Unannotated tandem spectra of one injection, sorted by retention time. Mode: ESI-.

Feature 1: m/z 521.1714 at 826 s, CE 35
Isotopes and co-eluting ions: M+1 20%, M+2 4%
* moz = 300.164 y = 51.5
* moz = 329.921 y = 90.4
* moz = 408.365 y = 36.3
* moz = 435.719 y = 24.9
* moz = 504.381 y = 100.0

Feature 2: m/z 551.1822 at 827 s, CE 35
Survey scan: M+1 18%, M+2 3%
* moz = 209.085 y = 100.0

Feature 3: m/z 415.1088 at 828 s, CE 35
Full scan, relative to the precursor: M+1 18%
* moz = 191.237 y = 28.9
* moz = 235.254 y = 30.7
* moz = 283.213 y = 55.9
* moz = 314.665 y = 17.0
* moz = 397.380 y = 100.0

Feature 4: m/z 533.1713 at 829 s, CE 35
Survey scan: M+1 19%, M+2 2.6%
* moz = 191.013 y = 100.0

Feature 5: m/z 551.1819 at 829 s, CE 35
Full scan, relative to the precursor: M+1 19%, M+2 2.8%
* moz = 209.025 y = 100.0

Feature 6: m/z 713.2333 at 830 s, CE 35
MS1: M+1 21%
* moz = 209.056 y = 100.0
* moz = 371.298 y = 2.0
* moz = 503.243 y = 64.5

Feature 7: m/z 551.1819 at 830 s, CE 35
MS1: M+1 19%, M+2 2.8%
* moz = 209.014 y = 100.0

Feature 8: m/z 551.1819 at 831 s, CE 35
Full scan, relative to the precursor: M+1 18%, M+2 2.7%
* moz = 209.016 y = 100.0

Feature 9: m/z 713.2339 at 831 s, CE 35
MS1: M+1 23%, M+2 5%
* moz = 209.064 y = 100.0
* moz = 503.197 y = 60.9

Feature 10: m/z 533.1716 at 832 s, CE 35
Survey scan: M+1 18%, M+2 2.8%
* moz = 191.112 y = 100.0

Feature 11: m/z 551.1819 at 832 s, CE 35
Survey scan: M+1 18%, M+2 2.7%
* moz = 209.014 y = 100.0

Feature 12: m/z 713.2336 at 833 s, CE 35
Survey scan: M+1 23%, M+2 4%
* moz = 209.005 y = 100.0
* moz = 503.174 y = 57.2

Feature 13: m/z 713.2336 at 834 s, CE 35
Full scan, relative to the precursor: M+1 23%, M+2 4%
* moz = 209.052 y = 100.0
* moz = 210.168 y = 7.4
* moz = 503.231 y = 63.6
* moz = 504.294 y = 6.4

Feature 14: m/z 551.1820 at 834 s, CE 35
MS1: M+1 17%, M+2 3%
* moz = 209.079 y = 100.0
* moz = 210.151 y = 9.6

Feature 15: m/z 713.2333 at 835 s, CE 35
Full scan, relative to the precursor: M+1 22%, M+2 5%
* moz = 209.099 y = 100.0
* moz = 210.148 y = 5.1
* moz = 503.165 y = 53.4
* moz = 504.333 y = 11.9
* moz = 586.355 y = 2.1

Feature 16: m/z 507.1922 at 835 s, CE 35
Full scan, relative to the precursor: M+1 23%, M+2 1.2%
* moz = 209.160 y = 100.0
* moz = 259.181 y = 8.2
* moz = 271.014 y = 6.8
* moz = 344.299 y = 5.8
* moz = 345.090 y = 6.3
* moz = 371.283 y = 23.2
* moz = 446.682 y = 4.4
* moz = 447.515 y = 4.9
* moz = 448.492 y = 6.3
* moz = 489.191 y = 23.4

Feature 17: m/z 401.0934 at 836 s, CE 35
* moz = 209.100 y = 100.0
* moz = 250.057 y = 24.7
* moz = 268.879 y = 15.6
* moz = 382.356 y = 17.1

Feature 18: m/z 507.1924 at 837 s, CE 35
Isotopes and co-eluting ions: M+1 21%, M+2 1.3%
* moz = 148.845 y = 4.0
* moz = 209.130 y = 100.0
* moz = 285.954 y = 3.2
* moz = 297.093 y = 4.3
* moz = 344.384 y = 6.9
* moz = 357.419 y = 3.1
* moz = 378.080 y = 6.6
* moz = 460.874 y = 3.8
* moz = 463.345 y = 2.7
* moz = 489.211 y = 5.7

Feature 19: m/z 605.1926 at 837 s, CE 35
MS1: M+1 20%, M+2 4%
* moz = 265.112 y = 18.9
* moz = 283.223 y = 12.0
* moz = 317.061 y = 8.1
* moz = 397.163 y = 8.5
* moz = 415.153 y = 21.4
* moz = 472.209 y = 7.5
* moz = 544.281 y = 18.0
* moz = 545.264 y = 6.4
* moz = 572.728 y = 12.8
* moz = 573.339 y = 100.0

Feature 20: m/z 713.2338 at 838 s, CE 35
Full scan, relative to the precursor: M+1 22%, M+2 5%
* moz = 209.135 y = 22.2
* moz = 504.429 y = 100.0
* moz = 582.287 y = 44.7
* moz = 670.193 y = 48.0
* moz = 684.248 y = 28.9
* moz = 696.696 y = 49.6

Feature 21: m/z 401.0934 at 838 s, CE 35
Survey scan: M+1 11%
* moz = 173.141 y = 17.1
* moz = 208.975 y = 43.0
* moz = 269.931 y = 22.8
* moz = 275.197 y = 24.5
* moz = 284.715 y = 44.0
* moz = 340.746 y = 21.9
* moz = 365.125 y = 31.7
* moz = 367.072 y = 26.4
* moz = 383.277 y = 100.0

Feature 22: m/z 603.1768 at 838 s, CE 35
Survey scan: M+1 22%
* moz = 317.177 y = 2.6
* moz = 393.126 y = 3.0
* moz = 411.126 y = 14.1
* moz = 439.117 y = 4.2
* moz = 471.202 y = 50.7
* moz = 493.278 y = 4.7
* moz = 511.138 y = 4.7
* moz = 525.224 y = 22.4
* moz = 543.256 y = 100.0
* moz = 571.116 y = 7.1

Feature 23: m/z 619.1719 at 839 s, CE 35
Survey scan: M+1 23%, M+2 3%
* moz = 411.210 y = 5.9
* moz = 429.125 y = 98.3
* moz = 453.220 y = 6.1
* moz = 471.132 y = 39.6
* moz = 525.319 y = 11.4
* moz = 543.260 y = 52.4
* moz = 569.236 y = 7.1
* moz = 575.349 y = 6.4
* moz = 587.221 y = 100.0
* moz = 601.267 y = 27.1

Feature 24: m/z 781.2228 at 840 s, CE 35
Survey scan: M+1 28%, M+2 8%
* moz = 472.301 y = 15.1
* moz = 545.361 y = 7.3
* moz = 573.270 y = 39.5
* moz = 591.029 y = 35.5
* moz = 605.329 y = 29.9
* moz = 619.594 y = 41.2
* moz = 633.338 y = 38.9
* moz = 749.320 y = 100.0

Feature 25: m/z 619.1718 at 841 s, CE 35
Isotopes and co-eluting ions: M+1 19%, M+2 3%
* moz = 411.269 y = 8.5
* moz = 429.216 y = 100.0
* moz = 453.147 y = 5.9
* moz = 471.257 y = 38.2
* moz = 525.176 y = 9.2
* moz = 543.251 y = 64.1
* moz = 569.287 y = 4.9
* moz = 575.289 y = 5.3
* moz = 587.211 y = 96.9
* moz = 601.144 y = 32.4

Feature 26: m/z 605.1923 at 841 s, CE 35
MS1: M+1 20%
* moz = 265.179 y = 13.3
* moz = 283.091 y = 12.7
* moz = 317.191 y = 6.3
* moz = 329.179 y = 3.9
* moz = 397.216 y = 7.5
* moz = 415.243 y = 18.4
* moz = 529.205 y = 6.0
* moz = 544.090 y = 10.7
* moz = 545.193 y = 3.8
* moz = 573.208 y = 100.0

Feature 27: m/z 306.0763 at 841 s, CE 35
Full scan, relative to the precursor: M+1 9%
* moz = 128.056 y = 9.3
* moz = 143.088 y = 8.8
* moz = 160.059 y = 10.0
* moz = 177.120 y = 8.2
* moz = 179.063 y = 9.0
* moz = 210.058 y = 5.2
* moz = 254.106 y = 88.5
* moz = 272.187 y = 100.0
* moz = 288.063 y = 66.7

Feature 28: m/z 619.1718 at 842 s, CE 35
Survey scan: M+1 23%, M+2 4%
* moz = 411.111 y = 8.3
* moz = 429.185 y = 96.1
* moz = 453.235 y = 6.2
* moz = 471.140 y = 36.8
* moz = 525.122 y = 10.6
* moz = 543.300 y = 61.8
* moz = 569.366 y = 5.0
* moz = 575.193 y = 5.5
* moz = 587.147 y = 100.0
* moz = 601.171 y = 25.9

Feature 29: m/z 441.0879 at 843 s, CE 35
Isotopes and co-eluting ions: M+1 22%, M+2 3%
* moz = 174.982 y = 18.9
* moz = 179.172 y = 2.2
* moz = 193.028 y = 17.0
* moz = 264.797 y = 5.1
* moz = 305.988 y = 2.2
* moz = 337.187 y = 4.2
* moz = 379.140 y = 98.1
* moz = 397.094 y = 100.0
* moz = 423.145 y = 2.3

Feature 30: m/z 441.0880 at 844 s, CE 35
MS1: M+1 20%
* moz = 174.998 y = 21.8
* moz = 193.061 y = 18.2
* moz = 220.897 y = 3.7
* moz = 264.877 y = 6.7
* moz = 379.067 y = 100.0
* moz = 397.180 y = 93.7
* moz = 421.951 y = 2.6
* moz = 423.083 y = 3.7

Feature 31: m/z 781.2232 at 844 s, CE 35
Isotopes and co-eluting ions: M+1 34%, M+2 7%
* moz = 321.144 y = 29.4
* moz = 379.302 y = 30.4
* moz = 397.030 y = 26.3
* moz = 476.322 y = 67.3
* moz = 591.294 y = 35.3
* moz = 683.137 y = 100.0
* moz = 721.460 y = 76.2
* moz = 739.499 y = 47.1
* moz = 749.389 y = 65.3
* moz = 763.349 y = 40.7

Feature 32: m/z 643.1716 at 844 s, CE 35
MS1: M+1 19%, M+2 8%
* moz = 303.063 y = 10.4
* moz = 321.033 y = 8.4
* moz = 437.126 y = 2.7
* moz = 479.190 y = 22.9
* moz = 497.199 y = 13.7
* moz = 539.180 y = 36.1
* moz = 625.229 y = 100.0

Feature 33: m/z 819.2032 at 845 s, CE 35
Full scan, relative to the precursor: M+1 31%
* moz = 391.149 y = 4.1
* moz = 564.081 y = 4.9
* moz = 603.307 y = 2.9
* moz = 605.347 y = 100.0
* moz = 625.198 y = 3.6
* moz = 627.228 y = 2.2
* moz = 643.211 y = 10.7
* moz = 668.461 y = 4.3
* moz = 687.387 y = 2.8
* moz = 800.228 y = 2.4

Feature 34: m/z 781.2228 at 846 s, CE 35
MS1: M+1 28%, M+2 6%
* moz = 476.143 y = 58.6
* moz = 619.439 y = 52.9
* moz = 625.237 y = 45.6
* moz = 643.109 y = 33.7
* moz = 667.328 y = 31.4
* moz = 670.888 y = 32.8
* moz = 683.163 y = 88.4
* moz = 721.423 y = 48.2
* moz = 749.299 y = 100.0
* moz = 763.233 y = 87.9

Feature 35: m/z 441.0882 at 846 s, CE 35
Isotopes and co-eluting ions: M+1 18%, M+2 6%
* moz = 160.910 y = 2.3
* moz = 174.990 y = 54.5
* moz = 193.087 y = 21.6
* moz = 220.866 y = 4.9
* moz = 264.784 y = 10.1
* moz = 337.099 y = 2.2
* moz = 379.051 y = 85.5
* moz = 397.098 y = 100.0
* moz = 423.091 y = 2.8

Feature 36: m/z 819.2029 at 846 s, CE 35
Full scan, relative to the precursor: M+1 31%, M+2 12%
* moz = 390.877 y = 11.0
* moz = 435.870 y = 4.4
* moz = 459.271 y = 5.0
* moz = 605.213 y = 100.0
* moz = 643.068 y = 16.2
* moz = 654.606 y = 3.8
* moz = 747.591 y = 4.1
* moz = 758.869 y = 5.2
* moz = 775.225 y = 5.0
* moz = 777.305 y = 3.8

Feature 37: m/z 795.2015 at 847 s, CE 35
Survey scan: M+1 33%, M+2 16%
* moz = 488.118 y = 90.0
* moz = 559.167 y = 39.5
* moz = 604.130 y = 65.8
* moz = 605.210 y = 100.0
* moz = 619.154 y = 53.1
* moz = 633.344 y = 87.8
* moz = 647.448 y = 45.7
* moz = 659.537 y = 36.9
* moz = 717.108 y = 57.9
* moz = 763.278 y = 39.8

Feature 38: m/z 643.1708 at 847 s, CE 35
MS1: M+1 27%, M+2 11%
* moz = 303.024 y = 8.8
* moz = 321.151 y = 7.4
* moz = 437.140 y = 2.2
* moz = 479.163 y = 23.4
* moz = 497.179 y = 10.8
* moz = 539.234 y = 37.3
* moz = 625.137 y = 100.0

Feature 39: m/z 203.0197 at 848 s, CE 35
* moz = 69.024 y = 38.8
* moz = 72.939 y = 11.2
* moz = 78.928 y = 5.5
* moz = 86.994 y = 14.5
* moz = 96.998 y = 100.0
* moz = 115.018 y = 44.4
* moz = 129.065 y = 13.4
* moz = 141.044 y = 89.9
* moz = 158.873 y = 10.0
* moz = 185.032 y = 19.4

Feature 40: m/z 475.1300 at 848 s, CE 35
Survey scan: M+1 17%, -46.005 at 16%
* moz = 174.821 y = 5.8
* moz = 281.332 y = 9.0
* moz = 299.134 y = 100.0
* moz = 337.208 y = 7.2
* moz = 339.117 y = 6.0
* moz = 354.913 y = 6.3
* moz = 358.703 y = 8.2
* moz = 385.138 y = 33.4
* moz = 456.205 y = 17.0
* moz = 457.227 y = 47.9

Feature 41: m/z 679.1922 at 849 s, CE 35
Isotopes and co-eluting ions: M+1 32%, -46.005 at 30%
* moz = 337.161 y = 31.8
* moz = 342.078 y = 15.4
* moz = 417.035 y = 15.0
* moz = 457.408 y = 14.0
* moz = 472.028 y = 16.4
* moz = 501.656 y = 30.1
* moz = 503.095 y = 100.0
* moz = 527.115 y = 12.8
* moz = 635.369 y = 14.7
* moz = 660.396 y = 22.9

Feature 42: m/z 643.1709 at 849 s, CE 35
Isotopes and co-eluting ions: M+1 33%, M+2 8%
* moz = 303.103 y = 9.7
* moz = 321.074 y = 9.1
* moz = 479.098 y = 22.7
* moz = 497.134 y = 14.2
* moz = 539.143 y = 36.6
* moz = 625.102 y = 100.0

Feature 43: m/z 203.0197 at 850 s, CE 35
* moz = 69.021 y = 40.5
* moz = 72.981 y = 13.2
* moz = 86.996 y = 10.6
* moz = 96.983 y = 100.0
* moz = 115.027 y = 43.9
* moz = 116.975 y = 5.7
* moz = 129.061 y = 12.7
* moz = 141.011 y = 79.2
* moz = 159.008 y = 13.1
* moz = 185.006 y = 18.0

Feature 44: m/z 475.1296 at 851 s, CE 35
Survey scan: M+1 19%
* moz = 299.141 y = 49.7
* moz = 313.295 y = 9.3
* moz = 335.230 y = 8.5
* moz = 339.940 y = 8.8
* moz = 377.051 y = 10.2
* moz = 385.148 y = 52.9
* moz = 408.488 y = 10.9
* moz = 431.149 y = 14.2
* moz = 439.220 y = 28.3
* moz = 457.120 y = 100.0

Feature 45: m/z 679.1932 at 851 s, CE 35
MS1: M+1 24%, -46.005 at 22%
* moz = 202.991 y = 55.4
* moz = 337.022 y = 76.9
* moz = 356.802 y = 63.3
* moz = 360.101 y = 87.5
* moz = 372.229 y = 74.5
* moz = 380.738 y = 94.2
* moz = 502.118 y = 91.6
* moz = 545.237 y = 85.9
* moz = 633.129 y = 100.0
* moz = 661.047 y = 57.9

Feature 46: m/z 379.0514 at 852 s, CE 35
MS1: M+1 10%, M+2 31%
* moz = 249.188 y = 32.1
* moz = 259.261 y = 20.7
* moz = 296.975 y = 30.3
* moz = 305.005 y = 26.3
* moz = 319.044 y = 100.0
* moz = 326.284 y = 24.1
* moz = 335.084 y = 48.1
* moz = 341.249 y = 36.8
* moz = 344.672 y = 30.4
* moz = 361.198 y = 47.2

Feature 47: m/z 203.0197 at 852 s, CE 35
* moz = 68.999 y = 39.7
* moz = 72.933 y = 12.1
* moz = 87.000 y = 12.2
* moz = 96.947 y = 100.0
* moz = 113.066 y = 4.5
* moz = 114.904 y = 34.0
* moz = 129.050 y = 11.9
* moz = 140.967 y = 81.6
* moz = 159.059 y = 14.0
* moz = 184.999 y = 16.4

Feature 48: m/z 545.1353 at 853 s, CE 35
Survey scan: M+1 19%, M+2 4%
* moz = 203.001 y = 100.0
* moz = 295.090 y = 2.8
* moz = 337.273 y = 2.1
* moz = 503.295 y = 2.2
* moz = 527.390 y = 2.1

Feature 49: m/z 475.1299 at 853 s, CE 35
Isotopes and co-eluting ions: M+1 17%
* moz = 241.006 y = 8.3
* moz = 281.314 y = 6.3
* moz = 283.229 y = 8.5
* moz = 299.179 y = 11.3
* moz = 300.859 y = 9.5
* moz = 336.993 y = 13.0
* moz = 385.222 y = 21.9
* moz = 388.007 y = 13.7
* moz = 456.394 y = 27.8
* moz = 457.177 y = 100.0

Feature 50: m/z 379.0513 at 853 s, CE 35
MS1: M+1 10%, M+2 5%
* moz = 193.185 y = 25.9
* moz = 217.115 y = 13.4
* moz = 248.941 y = 12.0
* moz = 305.108 y = 23.2
* moz = 319.023 y = 100.0
* moz = 334.279 y = 17.3
* moz = 341.239 y = 48.1
* moz = 343.009 y = 28.8
* moz = 344.986 y = 25.5
* moz = 361.156 y = 39.3

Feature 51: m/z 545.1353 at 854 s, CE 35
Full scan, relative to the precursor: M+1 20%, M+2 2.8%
* moz = 203.095 y = 100.0
* moz = 526.979 y = 2.1

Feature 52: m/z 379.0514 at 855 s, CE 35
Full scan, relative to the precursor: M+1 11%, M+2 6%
* moz = 132.895 y = 11.5
* moz = 193.019 y = 21.5
* moz = 289.049 y = 9.6
* moz = 305.163 y = 10.8
* moz = 319.083 y = 100.0
* moz = 334.981 y = 16.6
* moz = 341.162 y = 46.9
* moz = 344.197 y = 12.3
* moz = 345.161 y = 40.4
* moz = 361.263 y = 26.4

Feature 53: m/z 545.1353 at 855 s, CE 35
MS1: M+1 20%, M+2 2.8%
* moz = 188.949 y = 7.3
* moz = 203.013 y = 79.2
* moz = 204.131 y = 100.0
* moz = 304.097 y = 5.2
* moz = 341.928 y = 16.5
* moz = 411.689 y = 5.8
* moz = 430.145 y = 4.8
* moz = 502.175 y = 5.5
* moz = 527.379 y = 8.7
* moz = 528.063 y = 32.3

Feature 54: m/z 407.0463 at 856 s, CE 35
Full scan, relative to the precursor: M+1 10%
* moz = 203.139 y = 100.0
* moz = 268.887 y = 27.5
* moz = 272.283 y = 77.3
* moz = 283.185 y = 30.8
* moz = 306.255 y = 56.0
* moz = 331.116 y = 66.1
* moz = 334.085 y = 43.8
* moz = 345.226 y = 35.0
* moz = 357.351 y = 86.6
* moz = 361.071 y = 27.1

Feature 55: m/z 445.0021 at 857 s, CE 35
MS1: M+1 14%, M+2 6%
* moz = 202.985 y = 100.0

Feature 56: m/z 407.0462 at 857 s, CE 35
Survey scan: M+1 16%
* moz = 175.028 y = 25.4
* moz = 202.958 y = 100.0
* moz = 231.168 y = 24.9
* moz = 254.216 y = 36.0
* moz = 273.161 y = 30.7
* moz = 331.107 y = 41.4
* moz = 344.125 y = 25.4
* moz = 363.185 y = 40.5
* moz = 371.096 y = 25.0
* moz = 373.143 y = 52.4

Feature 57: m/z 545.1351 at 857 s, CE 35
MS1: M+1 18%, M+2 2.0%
* moz = 203.090 y = 100.0
* moz = 204.137 y = 50.6
* moz = 341.279 y = 6.0
* moz = 342.116 y = 31.3
* moz = 360.023 y = 10.4
* moz = 448.503 y = 10.8
* moz = 497.243 y = 5.1
* moz = 503.392 y = 4.7
* moz = 527.449 y = 5.1
* moz = 528.129 y = 11.2

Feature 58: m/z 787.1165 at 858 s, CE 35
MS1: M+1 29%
* moz = 360.022 y = 8.6
* moz = 427.070 y = 37.4
* moz = 445.114 y = 100.0
* moz = 458.396 y = 12.8
* moz = 463.945 y = 22.7
* moz = 520.822 y = 17.1
* moz = 580.958 y = 18.2
* moz = 653.379 y = 14.6
* moz = 743.442 y = 8.6
* moz = 769.238 y = 12.1

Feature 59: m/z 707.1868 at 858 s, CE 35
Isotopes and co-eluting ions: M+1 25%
* moz = 203.064 y = 100.0
* moz = 362.045 y = 6.9
* moz = 440.885 y = 5.7
* moz = 499.129 y = 4.2
* moz = 503.142 y = 14.8
* moz = 571.486 y = 3.9
* moz = 607.513 y = 3.0
* moz = 661.286 y = 6.8
* moz = 670.352 y = 7.6
* moz = 688.982 y = 11.7

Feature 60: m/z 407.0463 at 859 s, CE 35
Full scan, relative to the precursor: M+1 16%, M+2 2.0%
* moz = 203.091 y = 100.0
* moz = 241.018 y = 6.6
* moz = 272.208 y = 8.3
* moz = 286.950 y = 8.1
* moz = 290.932 y = 7.2
* moz = 334.916 y = 11.1
* moz = 341.031 y = 8.0
* moz = 363.355 y = 8.9
* moz = 388.221 y = 10.9
* moz = 389.253 y = 9.1

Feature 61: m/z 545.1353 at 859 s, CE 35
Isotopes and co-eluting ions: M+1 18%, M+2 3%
* moz = 185.899 y = 7.9
* moz = 203.134 y = 64.2
* moz = 204.116 y = 100.0
* moz = 227.969 y = 11.4
* moz = 309.105 y = 8.2
* moz = 342.067 y = 31.1
* moz = 448.030 y = 12.9
* moz = 454.998 y = 19.4
* moz = 461.983 y = 18.4
* moz = 528.508 y = 18.8

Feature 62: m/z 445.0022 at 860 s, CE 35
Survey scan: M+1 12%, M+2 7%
* moz = 203.094 y = 100.0

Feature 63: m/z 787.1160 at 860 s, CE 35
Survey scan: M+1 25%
* moz = 426.915 y = 11.6
* moz = 442.230 y = 6.6
* moz = 445.157 y = 100.0
* moz = 539.092 y = 6.1
* moz = 582.584 y = 12.5
* moz = 611.919 y = 9.3
* moz = 614.661 y = 6.2
* moz = 688.877 y = 10.8
* moz = 698.279 y = 6.4
* moz = 743.251 y = 6.2

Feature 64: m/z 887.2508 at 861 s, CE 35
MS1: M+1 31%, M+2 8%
* moz = 329.291 y = 2.9
* moz = 567.281 y = 3.8
* moz = 645.251 y = 100.0
* moz = 683.374 y = 8.4

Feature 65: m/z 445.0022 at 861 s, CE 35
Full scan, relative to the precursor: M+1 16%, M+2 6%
* moz = 203.005 y = 100.0

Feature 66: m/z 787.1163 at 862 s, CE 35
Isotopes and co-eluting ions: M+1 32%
* moz = 240.945 y = 15.7
* moz = 315.261 y = 6.3
* moz = 426.947 y = 10.3
* moz = 445.097 y = 100.0
* moz = 481.231 y = 6.9
* moz = 499.234 y = 6.6
* moz = 581.930 y = 7.8
* moz = 645.100 y = 12.0
* moz = 689.269 y = 11.2
* moz = 742.136 y = 7.0

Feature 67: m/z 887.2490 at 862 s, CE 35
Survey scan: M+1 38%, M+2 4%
* moz = 585.265 y = 2.1
* moz = 613.002 y = 2.0
* moz = 645.215 y = 100.0
* moz = 682.533 y = 7.5
* moz = 683.319 y = 4.5
* moz = 789.168 y = 2.6

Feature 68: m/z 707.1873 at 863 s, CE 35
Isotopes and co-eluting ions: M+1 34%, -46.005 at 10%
* moz = 203.067 y = 100.0
* moz = 346.907 y = 2.6
* moz = 432.113 y = 4.5
* moz = 503.107 y = 6.6
* moz = 558.953 y = 5.1
* moz = 559.888 y = 3.8
* moz = 560.994 y = 4.7
* moz = 571.214 y = 3.2
* moz = 608.958 y = 12.8
* moz = 663.102 y = 4.6

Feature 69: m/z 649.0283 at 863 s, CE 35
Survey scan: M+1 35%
* moz = 416.105 y = 39.1
* moz = 427.085 y = 19.4
* moz = 445.020 y = 81.6
* moz = 587.728 y = 42.0
* moz = 588.396 y = 86.3
* moz = 589.300 y = 32.5
* moz = 606.207 y = 100.0
* moz = 607.313 y = 50.0
* moz = 616.269 y = 73.3
* moz = 617.114 y = 19.2

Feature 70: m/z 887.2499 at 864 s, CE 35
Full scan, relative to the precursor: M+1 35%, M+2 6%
* moz = 585.342 y = 5.7
* moz = 605.178 y = 2.4
* moz = 645.288 y = 100.0
* moz = 683.113 y = 4.4
* moz = 758.898 y = 2.3
* moz = 797.128 y = 3.5
* moz = 869.362 y = 3.0

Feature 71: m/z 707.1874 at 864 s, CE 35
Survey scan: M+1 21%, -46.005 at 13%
* moz = 203.074 y = 100.0
* moz = 346.855 y = 5.0
* moz = 485.271 y = 3.3
* moz = 500.799 y = 2.6
* moz = 502.071 y = 9.5
* moz = 503.018 y = 25.6
* moz = 520.824 y = 4.9
* moz = 603.109 y = 7.6
* moz = 621.240 y = 5.9
* moz = 662.940 y = 12.5

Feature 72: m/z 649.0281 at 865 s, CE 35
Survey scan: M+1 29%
* moz = 416.268 y = 18.9
* moz = 445.068 y = 45.4
* moz = 588.297 y = 61.7
* moz = 589.192 y = 18.6
* moz = 605.296 y = 15.7
* moz = 606.321 y = 100.0
* moz = 607.264 y = 21.3
* moz = 616.390 y = 43.5
* moz = 630.264 y = 15.1
* moz = 631.212 y = 16.1

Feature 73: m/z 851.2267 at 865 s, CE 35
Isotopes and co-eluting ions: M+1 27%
* moz = 609.468 y = 14.0
* moz = 611.507 y = 47.0
* moz = 647.105 y = 100.0
* moz = 661.214 y = 73.5
* moz = 721.158 y = 21.4

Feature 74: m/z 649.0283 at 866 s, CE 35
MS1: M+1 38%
* moz = 265.162 y = 17.6
* moz = 398.164 y = 23.9
* moz = 416.270 y = 25.9
* moz = 445.014 y = 93.3
* moz = 588.232 y = 90.0
* moz = 589.170 y = 28.1
* moz = 606.317 y = 100.0
* moz = 607.287 y = 33.4
* moz = 616.341 y = 58.4
* moz = 617.326 y = 18.1

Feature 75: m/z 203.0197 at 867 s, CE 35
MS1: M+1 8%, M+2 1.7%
* moz = 69.021 y = 44.4
* moz = 72.900 y = 11.4
* moz = 78.981 y = 5.7
* moz = 86.890 y = 14.2
* moz = 96.919 y = 100.0
* moz = 114.958 y = 38.5
* moz = 129.065 y = 13.0
* moz = 140.996 y = 80.9
* moz = 159.012 y = 12.5
* moz = 184.911 y = 22.1

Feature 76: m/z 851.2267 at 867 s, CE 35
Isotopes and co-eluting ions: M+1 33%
* moz = 448.853 y = 37.5
* moz = 639.132 y = 29.1
* moz = 647.042 y = 100.0
* moz = 659.254 y = 25.7
* moz = 679.034 y = 92.4
* moz = 719.090 y = 47.3
* moz = 806.640 y = 7.1

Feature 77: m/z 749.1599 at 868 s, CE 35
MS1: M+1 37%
* moz = 230.963 y = 48.8
* moz = 243.265 y = 63.6
* moz = 441.223 y = 47.9
* moz = 482.764 y = 100.0
* moz = 545.023 y = 77.7
* moz = 618.770 y = 92.2
* moz = 651.282 y = 65.9
* moz = 653.245 y = 41.9
* moz = 660.915 y = 54.6
* moz = 671.225 y = 39.8

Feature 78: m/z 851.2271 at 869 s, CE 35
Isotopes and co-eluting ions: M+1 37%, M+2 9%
* moz = 506.099 y = 53.0
* moz = 507.203 y = 23.4
* moz = 591.294 y = 84.7
* moz = 607.116 y = 33.9
* moz = 647.306 y = 100.0
* moz = 652.921 y = 41.1
* moz = 694.915 y = 17.0
* moz = 751.254 y = 72.9
* moz = 752.946 y = 18.6

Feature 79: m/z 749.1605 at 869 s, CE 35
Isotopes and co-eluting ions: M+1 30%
* moz = 401.948 y = 23.9
* moz = 441.062 y = 23.6
* moz = 483.264 y = 38.4
* moz = 493.143 y = 27.2
* moz = 507.596 y = 41.1
* moz = 545.133 y = 100.0
* moz = 649.009 y = 58.2
* moz = 674.924 y = 52.1
* moz = 689.358 y = 16.5
* moz = 731.528 y = 83.0

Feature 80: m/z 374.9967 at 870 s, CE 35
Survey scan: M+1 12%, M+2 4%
* moz = 132.916 y = 17.5
* moz = 203.000 y = 100.0
* moz = 241.068 y = 6.7
* moz = 357.071 y = 2.2

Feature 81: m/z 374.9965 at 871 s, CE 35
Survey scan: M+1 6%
* moz = 133.034 y = 16.8
* moz = 203.005 y = 100.0
* moz = 241.015 y = 7.0
* moz = 313.127 y = 2.1
* moz = 356.972 y = 2.7

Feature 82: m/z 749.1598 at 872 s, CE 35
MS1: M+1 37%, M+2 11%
* moz = 475.886 y = 33.6
* moz = 482.917 y = 79.1
* moz = 544.517 y = 48.8
* moz = 545.228 y = 34.9
* moz = 569.118 y = 46.7
* moz = 585.195 y = 100.0
* moz = 611.275 y = 33.8
* moz = 628.110 y = 35.1
* moz = 648.256 y = 99.6
* moz = 651.364 y = 60.5

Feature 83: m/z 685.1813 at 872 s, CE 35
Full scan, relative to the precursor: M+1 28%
* moz = 303.063 y = 6.3
* moz = 320.955 y = 5.9
* moz = 343.078 y = 4.0
* moz = 345.089 y = 7.1
* moz = 521.215 y = 20.3
* moz = 539.111 y = 6.7
* moz = 581.158 y = 16.0
* moz = 625.169 y = 8.6
* moz = 666.580 y = 9.0
* moz = 667.198 y = 100.0

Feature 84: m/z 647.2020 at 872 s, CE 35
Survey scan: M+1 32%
* moz = 265.113 y = 23.4
* moz = 397.223 y = 15.3
* moz = 415.281 y = 30.4
* moz = 555.250 y = 9.5
* moz = 573.213 y = 11.9
* moz = 586.259 y = 9.3
* moz = 587.265 y = 91.0
* moz = 605.178 y = 100.0
* moz = 615.271 y = 53.3
* moz = 629.272 y = 7.5

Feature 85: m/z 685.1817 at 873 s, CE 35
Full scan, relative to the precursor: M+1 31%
* moz = 303.102 y = 4.3
* moz = 321.066 y = 6.4
* moz = 342.928 y = 3.0
* moz = 345.039 y = 5.6
* moz = 363.108 y = 3.6
* moz = 521.225 y = 23.0
* moz = 539.147 y = 5.9
* moz = 581.228 y = 19.9
* moz = 625.290 y = 9.6
* moz = 667.082 y = 100.0

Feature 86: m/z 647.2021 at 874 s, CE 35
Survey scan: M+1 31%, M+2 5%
* moz = 265.238 y = 14.2
* moz = 283.150 y = 9.6
* moz = 397.172 y = 27.4
* moz = 415.267 y = 19.6
* moz = 555.205 y = 8.7
* moz = 573.327 y = 13.1
* moz = 587.151 y = 94.4
* moz = 605.290 y = 100.0
* moz = 615.240 y = 58.2
* moz = 629.312 y = 8.5

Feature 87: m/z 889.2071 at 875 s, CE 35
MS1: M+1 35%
* moz = 587.316 y = 2.0
* moz = 643.034 y = 2.0
* moz = 647.063 y = 100.0
* moz = 771.171 y = 2.2
* moz = 829.255 y = 4.2
* moz = 850.027 y = 3.1

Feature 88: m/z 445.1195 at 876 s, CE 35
* moz = 203.071 y = 100.0

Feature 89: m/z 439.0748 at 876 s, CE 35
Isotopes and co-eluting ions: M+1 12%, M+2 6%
* moz = 200.135 y = 6.4
* moz = 259.097 y = 40.3
* moz = 274.771 y = 5.8
* moz = 277.093 y = 10.6
* moz = 305.123 y = 100.0
* moz = 341.176 y = 19.3
* moz = 351.080 y = 15.1
* moz = 388.918 y = 13.8
* moz = 409.212 y = 5.7
* moz = 420.779 y = 20.8

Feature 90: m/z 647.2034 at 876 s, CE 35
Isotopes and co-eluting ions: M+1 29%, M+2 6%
* moz = 265.038 y = 21.9
* moz = 283.112 y = 9.9
* moz = 379.243 y = 8.3
* moz = 397.255 y = 12.7
* moz = 415.165 y = 23.7
* moz = 555.277 y = 11.6
* moz = 586.106 y = 10.7
* moz = 587.230 y = 100.0
* moz = 605.276 y = 85.9
* moz = 615.276 y = 54.7

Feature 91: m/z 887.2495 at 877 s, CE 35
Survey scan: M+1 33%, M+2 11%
* moz = 568.492 y = 15.2
* moz = 639.318 y = 21.6
* moz = 645.614 y = 86.1
* moz = 646.393 y = 100.0
* moz = 683.081 y = 12.1
* moz = 716.254 y = 26.1
* moz = 756.033 y = 27.3
* moz = 789.647 y = 37.4
* moz = 790.735 y = 17.7
* moz = 841.344 y = 14.5

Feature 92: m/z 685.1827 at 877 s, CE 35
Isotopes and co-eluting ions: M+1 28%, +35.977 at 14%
* moz = 303.097 y = 6.3
* moz = 321.177 y = 5.9
* moz = 342.985 y = 9.6
* moz = 345.074 y = 5.6
* moz = 363.104 y = 3.1
* moz = 521.163 y = 19.5
* moz = 539.119 y = 7.5
* moz = 581.230 y = 20.4
* moz = 625.246 y = 11.7
* moz = 667.086 y = 100.0

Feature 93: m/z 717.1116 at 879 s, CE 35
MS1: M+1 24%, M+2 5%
* moz = 241.076 y = 9.9
* moz = 374.976 y = 100.0
* moz = 512.696 y = 9.6
* moz = 537.046 y = 3.6
* moz = 554.931 y = 4.3
* moz = 619.210 y = 79.3
* moz = 673.040 y = 3.4
* moz = 674.231 y = 5.8
* moz = 695.618 y = 7.8
* moz = 699.005 y = 7.6

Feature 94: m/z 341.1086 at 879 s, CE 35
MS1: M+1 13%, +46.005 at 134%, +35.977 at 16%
* moz = 100.976 y = 6.7
* moz = 112.998 y = 19.6
* moz = 118.965 y = 15.9
* moz = 131.007 y = 10.1
* moz = 142.992 y = 19.3
* moz = 148.933 y = 6.2
* moz = 160.908 y = 24.8
* moz = 179.035 y = 100.0
* moz = 202.985 y = 23.6
* moz = 295.057 y = 3.9

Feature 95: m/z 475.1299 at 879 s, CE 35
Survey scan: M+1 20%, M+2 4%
* moz = 151.881 y = 2.4
* moz = 272.927 y = 3.4
* moz = 291.125 y = 5.9
* moz = 325.120 y = 2.6
* moz = 329.790 y = 2.3
* moz = 371.083 y = 3.8
* moz = 385.210 y = 2.4
* moz = 389.062 y = 100.0
* moz = 432.045 y = 2.7

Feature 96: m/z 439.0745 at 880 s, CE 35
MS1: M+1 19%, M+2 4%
* moz = 259.009 y = 44.8
* moz = 296.890 y = 7.8
* moz = 305.058 y = 100.0
* moz = 330.336 y = 10.5
* moz = 335.183 y = 43.2
* moz = 340.951 y = 28.1
* moz = 364.938 y = 8.1
* moz = 403.345 y = 6.8
* moz = 407.657 y = 17.5
* moz = 421.195 y = 24.0

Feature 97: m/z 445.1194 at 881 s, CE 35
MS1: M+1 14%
* moz = 202.984 y = 100.0

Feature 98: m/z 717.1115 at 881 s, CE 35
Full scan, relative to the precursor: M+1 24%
* moz = 223.071 y = 9.9
* moz = 333.127 y = 6.0
* moz = 375.165 y = 100.0
* moz = 450.716 y = 16.3
* moz = 546.280 y = 7.2
* moz = 553.290 y = 6.1
* moz = 554.631 y = 11.0
* moz = 619.238 y = 94.6
* moz = 675.128 y = 5.8
* moz = 699.101 y = 22.2

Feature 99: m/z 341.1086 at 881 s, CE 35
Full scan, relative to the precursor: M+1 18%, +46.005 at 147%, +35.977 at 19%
* moz = 101.018 y = 5.4
* moz = 112.995 y = 20.5
* moz = 118.992 y = 14.4
* moz = 130.947 y = 4.4
* moz = 143.012 y = 17.7
* moz = 160.974 y = 20.8
* moz = 179.032 y = 100.0
* moz = 203.021 y = 18.0
* moz = 295.123 y = 5.3
* moz = 296.983 y = 5.9

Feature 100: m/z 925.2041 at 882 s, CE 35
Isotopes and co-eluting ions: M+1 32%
* moz = 398.889 y = 31.5
* moz = 508.343 y = 14.8
* moz = 583.119 y = 56.1
* moz = 660.976 y = 26.7
* moz = 683.482 y = 20.0
* moz = 847.254 y = 11.9
* moz = 865.497 y = 100.0
* moz = 893.315 y = 78.4

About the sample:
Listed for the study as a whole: Petroselinum crispum, blank sample
MS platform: LTQ-FT (Thermo Fisher Scientific)
Sample: cultivar: Paramount; treatment: greenhouse grown; organism: Petroselinum crispum
Dataset: LC-MS analysis of parsley
Accession: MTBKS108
